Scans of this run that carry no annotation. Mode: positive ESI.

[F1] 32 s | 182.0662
n,mz,Height
1,166.056,3
2,165.053,83
3,148.048,1
4,147.043,11
5,137.078,6
6,136.075,100
7,123.043,27
8,120.053,1
9,119.048,17
10,91.053,3

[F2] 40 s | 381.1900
n,mz,Height
1,381.185,62
2,379.172,98
3,363.177,50
4,361.158,81
5,345.165,100
6,343.155,28
7,327.154,32
8,297.143,60
9,295.133,42
10,230.139,23
11,212.127,27
12,200.091,23
13,152.071,39
14,116.071,32

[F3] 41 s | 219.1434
n,mz,Height
1,219.142,36
2,211.046,3
3,209.027,3
4,197.927,3
5,173.045,3
6,160.071,3
7,159.065,35
8,159.037,3
9,158.124,3
10,144.103,10
11,135.952,2
12,130.106,3
13,86.031,5
14,85.027,100

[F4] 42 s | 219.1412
n,mz,Height
1,219.141,19
2,212.053,3
3,206.080,3
4,201.022,2
5,195.019,5
6,183.098,2
7,168.928,2
8,160.063,3
9,159.064,28
10,158.990,3
11,144.101,16
12,131.067,3
13,86.033,8
14,85.027,100

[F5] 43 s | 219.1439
n,mz,Height
1,194.940,4
2,159.065,38
3,148.119,4
4,144.101,13
5,130.110,3
6,129.076,3
7,128.066,3
8,113.076,5
9,112.991,4
10,112.109,3
11,98.036,4
12,86.097,6
13,86.030,3
14,85.027,100

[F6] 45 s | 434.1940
n,mz,Height
1,434.189,100
2,406.195,6
3,373.158,6
4,369.242,7
5,323.160,7
6,303.083,6
7,284.126,6
8,279.079,6
9,239.105,6
10,220.065,8
11,178.083,6
12,169.098,14
13,159.024,9
14,111.050,7

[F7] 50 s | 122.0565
n,mz,Height
1,122.056,100
2,120.080,13
3,104.059,4
4,93.067,3

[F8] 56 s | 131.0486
n,mz,Height
1,131.049,50
2,117.107,7
3,117.042,17
4,105.048,10
5,104.055,8
6,103.055,100
7,88.982,6
8,88.012,8
9,86.097,24
10,84.953,5

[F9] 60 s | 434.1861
n,mz,Height
1,434.190,100
2,413.032,4
3,392.173,5
4,303.107,5
5,272.144,11
6,239.187,6
7,227.135,4
8,215.078,5
9,209.142,5
10,201.068,4
11,187.130,4
12,169.097,22
13,148.049,5
14,143.038,5

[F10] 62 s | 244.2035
n,mz,Height
1,244.204,100
2,242.265,7
3,235.028,12
4,227.051,7
5,221.030,8
6,209.079,8
7,166.086,51
8,132.066,7
9,127.977,8
10,127.049,8
11,115.088,10
12,114.091,30
13,100.075,8
14,86.095,8

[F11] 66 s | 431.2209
n,mz,Height
1,427.825,33
2,395.190,100
3,347.164,40
4,336.139,19
5,323.154,22
6,292.120,18
7,269.158,31
8,264.092,18
9,256.149,18
10,201.063,24
11,188.085,20
12,169.098,36
13,169.082,18
14,110.070,28

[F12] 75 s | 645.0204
n,mz,Height
1,643.244,100
2,614.063,35
3,550.003,39
4,543.803,30
5,532.517,28
6,499.916,19
7,480.035,24
8,464.208,35
9,423.152,24
10,400.247,21
11,342.974,20
12,302.858,26
13,211.094,24
14,183.997,27

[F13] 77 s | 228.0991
n,mz,Height
1,211.091,7
2,210.097,5
3,209.093,34
4,185.968,6
5,181.949,7
6,181.145,4
7,181.098,31
8,173.013,5
9,163.943,13
10,145.964,5
11,130.999,5
12,116.070,100
13,84.042,24

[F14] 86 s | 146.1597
n,mz,Height
1,136.103,35
2,128.049,58
3,123.960,37
4,119.081,53
5,112.109,44
6,104.041,37
7,84.959,42
8,75.090,100

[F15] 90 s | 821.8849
n,mz,Height
1,821.887,77
2,804.876,30
3,803.877,100
4,730.833,28
5,656.790,16
6,602.910,20
7,560.884,10
8,542.898,10
9,528.877,13
10,500.879,13
11,484.856,10
12,402.983,10
13,374.980,16
14,301.933,17

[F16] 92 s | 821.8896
n,mz,Height
1,821.885,67
2,804.877,21
3,803.871,100
4,656.800,13
5,652.970,16
6,639.755,12
7,626.775,24
8,602.912,23
9,528.878,19
10,500.885,17
11,451.828,12
12,449.021,35
13,375.985,18
14,374.981,33

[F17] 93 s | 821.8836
n,mz,Height
1,821.886,70
2,804.878,37
3,803.875,100
4,779.884,16
5,730.823,17
6,656.789,22
7,652.969,16
8,626.772,16
9,602.900,22
10,528.876,15
11,500.882,19
12,449.020,29
13,374.978,16
14,357.957,15

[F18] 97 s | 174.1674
n,mz,Height
1,174.168,19
2,171.937,6
3,158.144,7
4,156.137,100
5,137.854,5
6,137.043,9
7,135.975,6
8,131.072,7
9,115.097,8
10,85.062,8

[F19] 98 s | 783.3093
n,mz,Height
1,721.958,10
2,638.624,13
3,563.092,12
4,384.158,13
5,383.157,32
6,364.005,9
7,327.136,9
8,221.100,100
9,203.087,31
10,185.084,11
11,169.044,9
12,167.969,16
13,145.048,10
14,143.067,17

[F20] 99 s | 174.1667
n,mz,Height
1,174.167,15
2,163.019,5
3,156.136,100
4,156.115,5
5,150.016,6
6,146.046,4
7,136.043,4
8,132.004,4
9,129.100,4
10,125.962,6
11,118.909,4
12,114.093,9
13,113.020,4
14,86.065,3

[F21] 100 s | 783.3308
n,mz,Height
1,718.876,10
2,625.168,9
3,588.458,10
4,390.239,11
5,383.155,20
6,306.073,8
7,241.042,10
8,222.108,17
9,221.101,100
10,204.089,8
11,203.092,44
12,144.071,11
13,143.069,48
14,133.991,11

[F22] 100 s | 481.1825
n,mz,Height
1,430.174,100
2,418.193,39
3,354.202,39
4,354.162,40
5,346.425,36
6,326.848,52
7,321.016,37
8,318.103,39
9,263.972,50
10,262.120,63
11,255.903,39
12,252.944,45
13,234.937,39
14,213.097,81

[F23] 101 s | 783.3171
n,mz,Height
1,679.363,11
2,581.084,12
3,527.137,12
4,433.802,13
5,383.155,58
6,382.842,11
7,324.052,11
8,222.103,27
9,221.099,100
10,203.091,54
11,173.079,30
12,143.069,76
13,97.030,13
14,81.034,11

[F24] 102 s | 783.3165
n,mz,Height
1,736.945,12
2,725.681,10
3,622.018,15
4,602.029,13
5,441.200,10
6,383.164,29
7,352.006,10
8,221.101,100
9,203.091,49
10,185.075,13
11,145.028,12
12,144.071,15
13,143.070,87
14,97.027,28

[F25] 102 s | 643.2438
n,mz,Height
1,643.251,100
2,548.720,10
3,537.212,9
4,501.005,12
5,486.810,13
6,467.958,11
7,423.139,11
8,363.108,11
9,359.114,10
10,330.102,9
11,302.033,15
12,289.957,11
13,217.105,10
14,141.054,9

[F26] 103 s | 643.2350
n,mz,Height
1,643.237,100
2,641.001,20
3,625.235,14
4,602.025,13
5,527.102,14
6,430.031,15
7,423.158,30
8,411.137,20
9,381.006,12
10,348.098,19
11,341.237,12
12,330.121,15
13,292.923,12
14,249.077,12

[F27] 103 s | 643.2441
n,mz,Height
1,643.240,100
2,641.015,17
3,495.509,5
4,481.588,8
5,477.035,5
6,476.184,5
7,462.805,5
8,437.154,6
9,437.121,6
10,423.152,9
11,389.147,5
12,379.464,5
13,378.125,5
14,223.104,5

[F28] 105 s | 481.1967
n,mz,Height
1,479.095,48
2,463.173,45
3,460.491,50
4,437.305,48
5,411.138,64
6,377.256,60
7,304.109,52
8,284.978,50
9,261.066,59
10,248.142,47
11,217.100,100
12,172.065,50
13,160.033,43
14,132.962,45

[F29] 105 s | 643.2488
n,mz,Height
1,643.245,100
2,625.234,12
3,563.007,9
4,522.952,8
5,499.837,9
6,495.130,8
7,479.087,8
8,463.153,8
9,400.048,8
10,331.113,8
11,330.100,14
12,265.201,13
13,245.041,13
14,156.141,8

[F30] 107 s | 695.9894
n,mz,Height
1,695.987,100
2,678.982,20
3,677.982,70
4,568.081,12
5,539.164,8
6,527.079,9
7,466.046,18
8,435.004,13
9,374.986,18
10,349.096,7
11,343.944,9
12,340.149,12
13,324.126,9
14,277.117,6

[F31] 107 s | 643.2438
n,mz,Height
1,643.243,100
2,641.014,5
3,625.220,7
4,609.593,5
5,568.113,6
6,454.075,6
7,423.151,5
8,376.446,5
9,330.108,22
10,295.059,4
11,269.865,6
12,229.066,4
13,203.047,5
14,175.042,4

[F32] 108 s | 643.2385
n,mz,Height
1,643.244,100
2,640.242,4
3,622.016,4
4,584.483,3
5,463.180,8
6,423.149,4
7,401.407,3
8,384.040,3
9,330.110,26
10,328.002,3
11,229.066,3
12,185.084,3
13,175.028,4
14,143.074,3

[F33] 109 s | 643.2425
n,mz,Height
1,643.242,100
2,641.474,3
3,641.009,6
4,640.751,6
5,625.228,3
6,603.018,3
7,546.527,4
8,463.212,3
9,413.989,3
10,332.086,3
11,330.109,15
12,279.069,3
13,233.021,3
14,221.144,4

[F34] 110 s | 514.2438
n,mz,Height
1,512.144,8
2,497.245,24
3,496.239,67
4,478.228,15
5,354.910,11
6,276.143,100
7,276.074,8
8,267.055,10
9,258.132,15
10,242.989,8
11,230.137,10
12,156.079,11
13,132.099,14
14,110.976,10

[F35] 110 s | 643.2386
n,mz,Height
1,643.244,100
2,640.743,3
3,602.016,3
4,463.182,3
5,438.115,3
6,391.160,3
7,365.923,4
8,331.108,7
9,330.109,11
10,321.108,7
11,279.138,4
12,243.079,5
13,240.078,4
14,186.082,4

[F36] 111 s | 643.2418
n,mz,Height
1,643.244,100
2,641.361,4
3,600.565,5
4,599.112,3
5,516.081,3
6,449.206,3
7,423.153,3
8,330.106,14
9,322.108,3
10,321.103,5
11,304.104,3
12,277.048,5
13,249.088,4
14,148.038,3

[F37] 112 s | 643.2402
n,mz,Height
1,643.241,100
2,641.466,3
3,641.013,5
4,640.228,3
5,583.217,4
6,483.452,3
7,446.791,3
8,423.152,4
9,404.222,3
10,330.109,11
11,308.044,3
12,265.225,4
13,226.079,3
14,175.025,3

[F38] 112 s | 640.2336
n,mz,Height
1,640.234,35
2,523.166,17
3,474.741,17
4,463.186,15
5,461.128,22
6,445.186,19
7,330.102,100
8,321.102,17
9,271.951,16
10,221.103,47
11,201.119,15
12,185.083,21
13,145.048,21
14,143.068,36

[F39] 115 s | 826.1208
n,mz,Height
1,624.037,4
2,623.038,14
3,622.029,100
4,540.009,3
5,477.998,5
6,413.975,5
7,331.944,3
8,245.940,4
9,206.097,5
10,205.097,42
11,189.072,8
12,188.070,21
13,146.060,5
14,144.080,3

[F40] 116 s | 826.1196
n,mz,Height
1,624.037,3
2,623.035,12
3,622.029,100
4,558.026,5
5,541.009,3
6,540.006,5
7,477.989,6
8,205.095,17
9,189.072,3
10,188.069,16
11,159.091,3
12,146.059,9
13,144.080,4
14,143.072,3

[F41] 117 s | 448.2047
n,mz,Height
1,448.205,100
2,406.190,7
3,338.086,5
4,323.167,8
5,282.192,5
6,253.196,6
7,249.063,5
8,216.092,6
9,215.087,10
10,183.114,12
11,181.100,5
12,169.094,10
13,159.018,5
14,127.086,9

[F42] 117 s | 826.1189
n,mz,Height
1,623.027,11
2,622.959,2
3,622.029,100
4,540.007,7
5,477.981,4
6,475.988,4
7,415.978,2
8,393.972,2
9,331.955,5
10,206.099,3
11,205.097,27
12,190.084,2
13,188.070,27
14,146.061,5

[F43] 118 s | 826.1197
n,mz,Height
1,624.036,5
2,623.032,23
3,622.030,100
4,558.015,2
5,540.007,5
6,477.985,3
7,475.994,3
8,455.994,3
9,393.970,2
10,274.934,3
11,206.096,8
12,205.097,41
13,188.070,32
14,146.060,6

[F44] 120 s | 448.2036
n,mz,Height
1,448.204,100
2,430.198,4
3,392.173,3
4,280.114,3
5,257.195,3
6,232.112,3
7,215.079,4
8,205.100,4
9,201.070,4
10,198.158,3
11,182.129,3
12,169.095,4
13,151.087,3
14,127.084,4

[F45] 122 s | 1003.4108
n,mz,Height
1,805.292,10
2,603.245,20
3,545.202,16
4,441.197,23
5,384.148,9
6,383.156,66
7,279.147,15
8,221.099,100
9,203.092,73
10,189.072,10
11,188.068,15
12,185.079,31
13,143.070,74
14,127.038,14

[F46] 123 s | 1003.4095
n,mz,Height
1,563.220,13
2,442.193,14
3,441.196,35
4,383.156,39
5,379.163,13
6,279.146,17
7,222.106,20
8,221.098,94
9,203.093,100
10,145.048,14
11,144.073,15
12,143.069,77
13,116.077,13
14,97.026,12

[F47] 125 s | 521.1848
n,mz,Height
1,521.183,100
2,519.282,12
3,441.148,12
4,438.249,10
5,396.121,11
6,378.190,11
7,337.076,15
8,321.102,12
9,291.084,10
10,290.979,11
11,259.053,12
12,220.065,16
13,155.092,11
14,129.093,10

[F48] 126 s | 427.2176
n,mz,Height
1,427.221,100
2,425.205,7
3,378.419,8
4,310.151,26
5,295.010,6
6,292.128,16
7,266.105,10
8,246.117,11
9,238.123,8
10,236.117,7
11,208.110,21
12,162.026,7
13,145.006,7
14,119.081,8

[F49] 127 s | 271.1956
n,mz,Height
1,271.195,49
2,269.148,3
3,253.161,9
4,212.145,6
5,211.143,100
6,185.152,3
7,185.104,4
8,183.148,28
9,166.124,3
10,141.102,3
11,138.127,6
12,103.040,3
13,98.062,3
14,86.094,4

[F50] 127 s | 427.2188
n,mz,Height
1,427.217,100
2,397.351,4
3,345.143,3
4,311.141,7
5,310.139,33
6,292.130,8
7,266.119,4
8,264.135,8
9,246.122,5
10,238.110,3
11,208.107,4
12,199.114,3
13,190.096,5
14,162.104,3

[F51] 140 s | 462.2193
n,mz,Height
1,462.221,100
2,460.237,14
3,441.181,14
4,406.198,10
5,343.915,12
6,337.168,13
7,312.836,11
8,235.146,11
9,215.080,24
10,205.010,11
11,199.113,15
12,184.120,10
13,159.110,11
14,156.127,12

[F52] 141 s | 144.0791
n,mz,Height
1,144.080,100
2,131.062,10
3,129.057,6
4,128.107,6
5,125.098,5
6,125.020,5
7,122.016,5

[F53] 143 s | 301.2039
n,mz,Height
1,285.179,3
2,284.178,13
3,283.175,100
4,239.147,3
5,221.140,1
6,195.121,2
7,187.107,5
8,177.112,15
9,134.088,2
10,133.085,24
11,90.062,2
12,89.059,25

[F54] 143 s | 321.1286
n,mz,Height
1,321.129,31
2,319.230,1
3,319.136,100
4,301.088,1
5,262.132,2
6,261.129,3
7,260.078,1
8,249.067,1
9,182.086,1
10,173.088,1
11,161.986,1
12,110.105,1
13,110.073,1

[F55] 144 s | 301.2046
n,mz,Height
1,285.180,2
2,284.178,14
3,283.174,100
4,239.149,2
5,221.134,1
6,195.122,3
7,187.107,3
8,178.115,1
9,177.112,11
10,134.088,1
11,133.085,25
12,89.059,23

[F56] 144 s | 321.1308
n,mz,Height
1,321.133,16
2,319.136,100
3,261.129,9

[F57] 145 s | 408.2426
n,mz,Height
1,408.244,29
2,389.230,69
3,372.222,21
4,371.219,100
5,353.204,21
6,324.204,14
7,323.196,99
8,245.184,24
9,230.137,92
10,212.128,34
11,210.110,13
12,196.130,18
13,194.117,14
14,86.096,26

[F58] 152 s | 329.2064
n,mz,Height
1,329.205,5
2,327.201,91
3,283.175,7
4,240.149,2
5,239.150,7
6,221.136,10
7,195.121,2
8,178.114,7
9,177.112,44
10,134.088,7
11,133.085,100
12,107.069,2
13,90.062,3
14,89.059,97

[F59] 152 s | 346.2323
n,mz,Height
1,344.226,6
2,329.206,7
3,328.204,32
4,327.201,100
5,283.176,3
6,239.147,6
7,221.136,5
8,183.078,2
9,178.114,3
10,177.110,20
11,134.089,4
12,133.085,39
13,90.062,4
14,89.059,41

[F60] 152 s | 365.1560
n,mz,Height
1,365.156,72
2,363.163,100
3,305.156,11
4,232.073,1
5,200.049,1
6,177.083,1
7,161.070,1
8,138.091,1
9,132.079,2

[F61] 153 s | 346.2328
n,mz,Height
1,344.226,5
2,329.208,4
3,328.205,29
4,327.201,100
5,309.192,1
6,283.177,3
7,239.147,2
8,221.136,5
9,178.115,3
10,177.111,14
11,134.089,3
12,133.085,44
13,89.059,39
14,87.044,2

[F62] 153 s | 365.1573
n,mz,Height
1,365.159,20
2,363.162,100
3,306.163,1
4,305.154,9

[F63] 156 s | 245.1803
n,mz,Height
1,245.182,37
2,227.178,9
3,226.135,48
4,196.065,7
5,173.138,7
6,171.146,9
7,169.038,9
8,166.069,12
9,156.107,7
10,132.106,14
11,87.096,8
12,86.096,100
13,86.058,8
14,84.043,7

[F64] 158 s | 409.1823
n,mz,Height
1,409.183,100
2,407.238,28
3,407.189,14
4,389.227,32
5,372.220,16
6,371.219,57
7,353.203,10
8,324.202,10
9,323.197,61
10,245.184,11
11,230.138,30
12,212.128,15
13,210.113,11
14,164.106,12

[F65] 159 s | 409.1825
n,mz,Height
1,409.182,100
2,407.236,16
3,407.188,73
4,390.230,5
5,389.226,13
6,372.222,7
7,371.218,31
8,349.182,6
9,324.198,6
10,323.195,31
11,258.133,4
12,230.136,9
13,212.129,6
14,164.105,5

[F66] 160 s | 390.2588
n,mz,Height
1,388.254,18
2,373.232,5
3,372.231,22
4,371.227,100
5,327.200,2
6,283.175,3
7,265.165,2
8,221.136,3
9,178.115,2
10,177.111,17
11,134.089,3
12,133.085,40
13,107.071,2
14,89.059,38

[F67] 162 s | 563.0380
n,mz,Height
1,481.260,3
2,315.034,3
3,313.022,3
4,311.026,3
5,310.972,2
6,295.008,11
7,294.015,16
8,293.012,100
9,271.021,3
10,237.164,3
11,213.121,3
12,192.014,3
13,157.100,4
14,156.009,4

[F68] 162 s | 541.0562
n,mz,Height
1,539.254,2
2,499.227,1
3,492.949,1
4,427.182,1
5,273.027,6
6,272.033,12
7,271.031,100
8,267.975,1
9,177.972,1
10,158.005,4
11,157.011,4
12,156.011,49
13,116.027,2
14,108.043,5

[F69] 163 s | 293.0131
n,mz,Height
1,293.013,100
2,291.202,12
3,291.119,12
4,279.928,17
5,277.142,17
6,241.042,10
7,231.115,8
8,212.146,8
9,205.088,9
10,202.109,10
11,163.048,8
12,149.060,10
13,129.068,8
14,102.089,10

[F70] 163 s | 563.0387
n,mz,Height
1,561.318,6
2,500.959,5
3,462.163,5
4,389.709,4
5,370.133,4
6,295.008,17
7,294.014,18
8,293.012,100
9,273.117,4
10,230.138,7
11,213.123,15
12,153.033,4
13,103.052,4
14,84.086,6

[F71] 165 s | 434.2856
n,mz,Height
1,432.279,33
2,417.257,5
3,416.257,21
4,415.253,100
5,371.228,4
6,327.200,3
7,265.164,3
8,221.137,6
9,177.111,21
10,134.088,2
11,133.085,39
12,90.062,2
13,89.059,39
14,87.044,2

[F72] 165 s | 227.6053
n,mz,Height
1,225.060,6
2,207.055,17
3,205.090,100
4,203.070,5
5,196.085,7
6,189.043,23
7,183.078,27
8,163.026,19
9,161.064,19
10,152.060,5
11,145.016,9
12,104.055,5
13,98.059,5
14,89.059,10

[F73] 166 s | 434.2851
n,mz,Height
1,434.283,2
2,432.279,29
3,417.258,4
4,416.257,22
5,415.253,100
6,371.229,4
7,265.164,2
8,221.138,7
9,178.115,2
10,177.111,20
11,134.089,3
12,133.085,35
13,89.059,32
14,87.044,2

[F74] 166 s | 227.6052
n,mz,Height
1,208.092,9
2,207.053,46
3,205.092,100
4,196.083,22
5,190.051,14
6,189.043,29
7,183.076,46
8,177.043,17
9,174.071,16
10,163.054,9
11,163.026,42
12,161.064,62
13,148.059,14
14,139.048,18

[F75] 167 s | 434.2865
n,mz,Height
1,432.280,33
2,417.257,4
3,416.256,21
4,415.253,100
5,397.242,2
6,371.225,4
7,327.199,2
8,283.176,2
9,265.163,3
10,221.138,6
11,177.112,19
12,134.088,3
13,133.085,41
14,89.059,37

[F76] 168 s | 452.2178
n,mz,Height
1,452.218,100
2,450.249,7
3,433.158,4
4,396.218,6
5,394.216,20
6,393.212,50
7,330.204,7
8,323.188,4
9,264.070,4
10,213.121,5
11,199.107,4
12,181.095,5
13,124.076,3
14,84.082,4

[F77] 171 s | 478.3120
n,mz,Height
1,478.313,4
2,476.307,55
3,461.283,6
4,460.284,24
5,459.280,100
6,415.254,3
7,371.229,3
8,265.163,4
9,221.138,8
10,177.111,22
11,134.089,4
12,133.085,45
13,89.059,39
14,87.043,3

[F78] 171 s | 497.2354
n,mz,Height
1,497.235,100
2,495.240,39
3,480.235,1
4,439.225,2
5,438.230,2
6,437.234,4
7,305.155,2
8,188.015,2
9,183.113,1
10,177.109,2
11,155.066,3
12,111.042,2
13,89.057,2
14,87.044,2

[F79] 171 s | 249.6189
n,mz,Height
1,233.069,55
2,227.102,100
3,225.061,8
4,207.052,69
5,205.090,23
6,196.087,20
7,189.042,33
8,183.076,30
9,181.041,10
10,174.070,12
11,163.026,37
12,161.065,31
13,152.061,9
14,145.018,14

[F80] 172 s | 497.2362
n,mz,Height
1,497.239,20
2,495.240,100
3,438.240,3
4,437.235,9

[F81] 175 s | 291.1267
n,mz,Height
1,291.128,100
2,270.117,9
3,269.023,6
4,251.132,7
5,233.064,7
6,225.080,7
7,222.168,6
8,222.061,6
9,207.058,5
10,161.064,9
11,145.020,8
12,126.044,5
13,98.099,5
14,83.050,5

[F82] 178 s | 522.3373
n,mz,Height
1,522.339,4
2,520.332,90
3,505.312,4
4,504.308,21
5,503.306,100
6,459.280,3
7,309.191,3
8,265.162,3
9,221.137,5
10,177.111,19
11,134.090,3
12,133.085,43
13,89.059,38
14,87.043,2

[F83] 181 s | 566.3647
n,mz,Height
1,566.363,6
2,564.359,100
3,549.337,4
4,548.336,18
5,547.332,66
6,309.191,2
7,265.164,2
8,221.137,5
9,177.111,15
10,134.088,3
11,133.085,32
12,131.070,2
13,89.059,32
14,87.043,2

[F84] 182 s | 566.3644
n,mz,Height
1,566.362,6
2,564.359,100
3,549.337,4
4,548.336,15
5,547.332,60
6,353.217,2
7,309.188,2
8,265.163,2
9,221.138,3
10,177.112,12
11,134.088,2
12,133.085,24
13,89.059,21
14,87.043,2

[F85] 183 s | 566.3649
n,mz,Height
1,566.366,7
2,564.359,100
3,549.338,4
4,548.335,18
5,547.332,68
6,503.305,2
7,309.189,2
8,265.163,2
9,221.137,5
10,177.111,14
11,134.088,2
12,133.085,32
13,89.059,35
14,87.043,2

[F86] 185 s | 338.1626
n,mz,Height
1,338.162,100
2,336.156,10
3,331.179,2
4,315.059,2
5,292.134,3
6,280.161,2
7,266.116,3
8,254.031,3
9,178.086,2
10,164.072,3
11,133.087,6
12,132.080,3
13,111.039,3
14,89.057,4

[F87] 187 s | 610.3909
n,mz,Height
1,610.393,8
2,608.386,100
3,593.362,3
4,592.360,12
5,591.359,45
6,309.194,2
7,221.137,3
8,177.111,14
9,175.094,2
10,134.089,2
11,133.085,31
12,131.068,2
13,89.059,29
14,87.045,3

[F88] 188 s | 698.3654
n,mz,Height
1,698.366,34
2,697.362,100

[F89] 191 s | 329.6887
n,mz,Height
1,265.162,10
2,232.125,6
3,221.133,13
4,217.107,6
5,210.115,22
6,191.081,5
7,188.103,47
8,177.112,22
9,166.090,49
10,156.174,5
11,144.075,60
12,133.084,40
13,89.059,100
14,76.039,5

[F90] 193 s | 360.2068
n,mz,Height
1,241.139,7
2,219.123,16
3,177.111,22
4,175.097,7
5,166.092,12
6,155.068,9
7,144.077,16
8,133.084,49
9,129.053,7
10,122.065,10
11,111.043,12
12,99.043,13
13,89.059,100
14,87.042,20

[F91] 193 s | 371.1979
n,mz,Height
1,371.195,29
2,349.184,20
3,347.168,29
4,305.158,20
5,303.142,14
6,252.128,22
7,230.114,15
8,208.098,21
9,177.111,20
10,133.085,45
11,129.054,17
12,99.043,23
13,89.059,100
14,83.049,13

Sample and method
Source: Homo sapiens
Mass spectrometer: maXis
Study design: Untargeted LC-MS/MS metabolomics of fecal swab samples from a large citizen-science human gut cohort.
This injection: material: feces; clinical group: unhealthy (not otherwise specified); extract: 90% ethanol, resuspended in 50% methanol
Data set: AmericanGut3K dataset
